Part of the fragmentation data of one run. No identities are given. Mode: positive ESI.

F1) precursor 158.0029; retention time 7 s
78.9968:3 97.0074:10 106.9918:31 125.0024:100 148.0184:2 158.0026:9

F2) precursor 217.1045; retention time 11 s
53.0032:3 120.0635:3 202.0777:90 203.0853:19 217.1047:100

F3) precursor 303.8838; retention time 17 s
78.0631:2 82.9708:3 111.9545:3 155.8248:2 185.1747:3 190.8728:6 202.0777:100 202.9384:3 203.0862:22 208.8831:27 226.8935:48 280.8675:39 280.9051:3 303.8835:3

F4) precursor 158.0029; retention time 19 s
78.9970:3 97.0076:11 106.9919:30 114.9715:2 125.0025:100 158.0027:9

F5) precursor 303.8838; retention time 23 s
58.0329:4 64.9098:3 102.1345:3 190.8729:6 202.0777:100 203.0854:29 208.8829:50 226.8936:83 252.8730:4 280.8676:61 298.8782:8

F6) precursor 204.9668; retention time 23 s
89.9395:3 159.1163:3 163.1119:4 184.8660:2 202.0777:100 203.0856:23

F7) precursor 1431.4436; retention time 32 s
159.0591:4 170.8165:4 202.0777:100 203.0856:27 220.8525:4 260.2525:5 265.2930:5 363.0343:10 365.1043:5 485.7267:5 677.5829:5 1002.2533:6 1207.7390:5

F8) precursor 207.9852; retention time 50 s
55.9348:3 65.0516:3 174.9851:10 184.9693:100 202.0777:100 203.0851:25 207.9852:9

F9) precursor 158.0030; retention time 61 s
97.0076:12 106.9919:19 125.0025:100 148.0186:2 158.0028:10

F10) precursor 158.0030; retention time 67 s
97.0075:12 106.9919:20 125.0025:100 148.0186:3 158.0028:10

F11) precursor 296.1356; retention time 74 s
50.9816:1 58.9309:1 63.8962:1 65.9315:1 76.0219:1 83.0488:1 114.9091:1 180.1014:3 187.1068:1 202.0777:42 203.0835:9 272.7233:1 296.1336:100

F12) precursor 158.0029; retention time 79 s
97.0076:13 106.9919:20 125.0025:100 148.0186:3 158.0029:11

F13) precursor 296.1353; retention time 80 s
89.8695:3 89.8837:3 112.9073:3 136.0754:3 202.0777:100 203.0826:19 218.0812:4 256.1380:3 278.0850:3 279.0978:3 296.1340:45

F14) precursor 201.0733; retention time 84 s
83.0494:5 86.0965:10 93.0702:4 95.0491:8 111.0804:5 132.0256:4 137.0962:5 139.0760:5 141.0546:5 141.1025:4 155.9748:12 156.1013:4 156.9827:11 162.8113:5 173.0598:5 177.9561:12 201.0738:100

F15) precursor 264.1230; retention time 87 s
104.0705:2 111.0441:3 128.0707:3 144.0656:4 202.0777:69 203.0854:15 232.1174:3 264.1222:100

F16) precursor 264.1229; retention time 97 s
84.0808:2 97.9340:1 118.8985:2 126.0545:4 168.8368:1 202.0777:48 202.1214:2 203.0851:11 212.9372:2 214.1293:1 218.2349:1 246.0235:1 246.0750:2 246.1113:3 264.1221:100

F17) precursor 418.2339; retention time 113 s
54.0317:2 56.9355:2 80.1080:2 86.0962:3 167.2087:2 171.9395:2 202.0777:79 203.0836:17 203.0967:3 238.1358:2 307.7277:2 346.8864:2 378.0054:3 383.0959:3 400.0695:3 400.1505:3 418.2332:100

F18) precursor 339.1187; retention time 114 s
107.0492:4 140.0707:4 202.0777:100 203.0846:20 247.0955:6 248.0912:4 275.1050:5 276.0859:5 278.1027:6 279.0984:4 293.1154:14 294.0968:5 295.1295:4 304.0803:6 321.1097:36 321.1454:13 322.0912:6 339.1194:86

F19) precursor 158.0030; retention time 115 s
70.0651:2 97.0076:11 106.9919:17 112.0757:4 125.0025:100 148.0184:4 158.0029:9

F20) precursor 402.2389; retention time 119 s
54.0294:4 70.0651:4 71.0478:3 86.0965:5 98.0601:6 102.0915:4 111.1383:3 182.0813:5 202.0777:100 203.0839:23 206.0694:4 297.1347:3 349.0914:4 367.1009:3 370.1964:4 384.1265:4 384.1607:6 402.2387:73

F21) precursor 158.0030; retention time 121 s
85.0761:2 97.0076:13 106.9919:19 112.0756:4 125.0025:100 148.0185:5 158.0027:8

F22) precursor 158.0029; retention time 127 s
97.0076:13 106.9919:19 112.0755:3 116.1070:7 125.0026:100 148.0184:5 158.0029:9

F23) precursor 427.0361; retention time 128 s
202.0777:100 203.0827:19 257.0797:3 269.1135:12 271.0966:4 271.1293:6 297.0954:3 299.1245:3 317.1013:4 345.0974:4 363.0802:3 363.1098:8 373.0911:4 391.1077:8 409.0755:3 409.1221:15 409.1558:5 427.0363:55

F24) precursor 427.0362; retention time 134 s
154.0500:3 202.0777:92 203.0849:17 236.0924:3 257.0786:3 269.1129:31 271.0601:3 271.1287:13 299.0914:4 299.1244:5 345.0966:4 363.1077:4 373.0945:3 381.1278:4 391.1067:8 409.1227:16 409.1601:5 427.0366:100

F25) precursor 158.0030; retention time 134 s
72.0807:2 78.9969:5 85.0761:3 95.0855:4 97.0075:12 101.0167:6 106.9919:31 112.1120:2 125.0025:100 148.0183:5 152.9976:2 158.0030:10

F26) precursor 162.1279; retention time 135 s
134.0599:1 162.1278:100

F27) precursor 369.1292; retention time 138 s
175.0756:6 202.0777:100 203.0834:19 205.0858:7 217.0865:6 245.0811:6 259.0962:10 262.1072:6 287.0907:6 302.0665:5 305.1005:7 306.0967:7 323.1273:13 333.1068:11 351.1173:32 351.1571:8 352.1021:9 369.1293:57

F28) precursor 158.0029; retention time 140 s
78.9970:3 84.0444:4 97.0075:11 98.0600:2 106.9919:31 112.0757:2 125.0025:100 148.0185:5 158.0028:10

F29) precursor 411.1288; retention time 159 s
201.0542:5 202.0777:100 203.0828:18 213.0907:6 217.0862:7 259.0962:6 283.0962:7 301.0713:6 301.1076:9 329.1026:10 347.1144:17 351.1180:7 357.0965:6 365.0872:6 365.1277:11 375.1118:16 393.1273:37 393.1655:20

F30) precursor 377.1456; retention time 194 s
202.0777:100 203.0837:24 241.1225:9 243.0881:49 271.0968:9 285.1122:10 289.0835:21 303.1223:8 313.1058:18 313.1433:10 317.0784:37 331.0922:34 331.1188:24 331.1549:9 349.1024:12 359.1177:24 359.1563:14 377.1442:66

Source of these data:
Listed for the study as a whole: Synechococcus, environmental samples
MS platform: Orbitrap Exploris 480
Study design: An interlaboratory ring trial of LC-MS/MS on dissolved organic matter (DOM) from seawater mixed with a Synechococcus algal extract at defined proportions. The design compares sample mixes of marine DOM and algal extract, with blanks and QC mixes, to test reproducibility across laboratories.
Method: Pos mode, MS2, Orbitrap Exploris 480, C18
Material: DOM extract with high algal extract (45 ug)
Dataset: DOM Interlab Ring Trial LCMS - Lab 26
MassIVE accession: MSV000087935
